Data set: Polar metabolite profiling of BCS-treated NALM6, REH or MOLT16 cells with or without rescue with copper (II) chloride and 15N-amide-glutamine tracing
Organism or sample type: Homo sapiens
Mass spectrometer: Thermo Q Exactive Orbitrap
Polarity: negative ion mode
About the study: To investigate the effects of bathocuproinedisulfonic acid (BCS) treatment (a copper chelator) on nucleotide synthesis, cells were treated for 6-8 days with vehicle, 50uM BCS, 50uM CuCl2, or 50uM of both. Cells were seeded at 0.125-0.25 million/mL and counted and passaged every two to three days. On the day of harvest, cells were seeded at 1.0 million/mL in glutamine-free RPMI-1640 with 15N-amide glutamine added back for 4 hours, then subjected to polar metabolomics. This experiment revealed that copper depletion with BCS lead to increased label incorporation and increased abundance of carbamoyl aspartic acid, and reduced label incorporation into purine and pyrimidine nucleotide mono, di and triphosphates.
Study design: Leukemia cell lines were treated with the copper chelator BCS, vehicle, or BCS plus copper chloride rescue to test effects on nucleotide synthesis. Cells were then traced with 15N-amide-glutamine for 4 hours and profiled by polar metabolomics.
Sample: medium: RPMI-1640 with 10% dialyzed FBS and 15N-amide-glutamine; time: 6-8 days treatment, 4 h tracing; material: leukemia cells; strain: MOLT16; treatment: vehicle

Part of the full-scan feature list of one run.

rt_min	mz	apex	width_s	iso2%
7.37	188.021	2.4e5	9	-
7.37	132.032	2.4e5	12	-
7.37	410.047	2.2e5	5	-
7.37	256.237	2.0e5	6	-
7.37	239.032	1.6e5	9	-
7.37	275.973	1.6e5	7	-
7.37	274.077	1.6e5	4	-
7.37	291.084	1.6e5	7	-
7.37	245.079	1.5e5	16	-
7.37	304.978	1.5e5	3	-
7.37	303.045	1.4e5	6	-
7.39	315.017	3.2e5	4	-
7.39	158.047	1.6e5	9	-
7.42	85.030	1.7e6	9	-
7.42	405.029	6.8e5	5	-
7.44	322.003	9.4e5	13	8
7.44	126.907	7.0e5	7	-
7.44	278.013	6.6e5	13	-
7.44	294.994	3.9e5	13	-
7.44	227.006	3.0e5	6	-
7.44	185.970	1.5e5	9	-
7.44	118.043	1.5e5	6	-
7.46	308.982	1.9e6	4	-
7.46	350.976	1.7e6	4	10
7.46	275.980	1.4e6	3	-
7.46	273.977	1.2e6	2	-
7.46	303.975	1.2e6	2	-
7.46	409.044	9.5e5	6	-
7.46	394.987	9.3e5	4	-
7.46	394.944	8.3e5	7	-
7.46	261.981	5.6e5	2	-
7.46	594.981	4.9e5	3	-
7.46	232.974	4.3e5	2	-
7.46	233.982	3.3e5	2	-
7.46	395.008	3.0e5	3	-
7.46	398.957	2.8e5	3	-
7.46	394.764	2.8e5	9	-
7.46	427.941	2.6e5	8	-
7.46	245.982	2.6e5	5	-
7.46	242.983	2.5e5	2	-
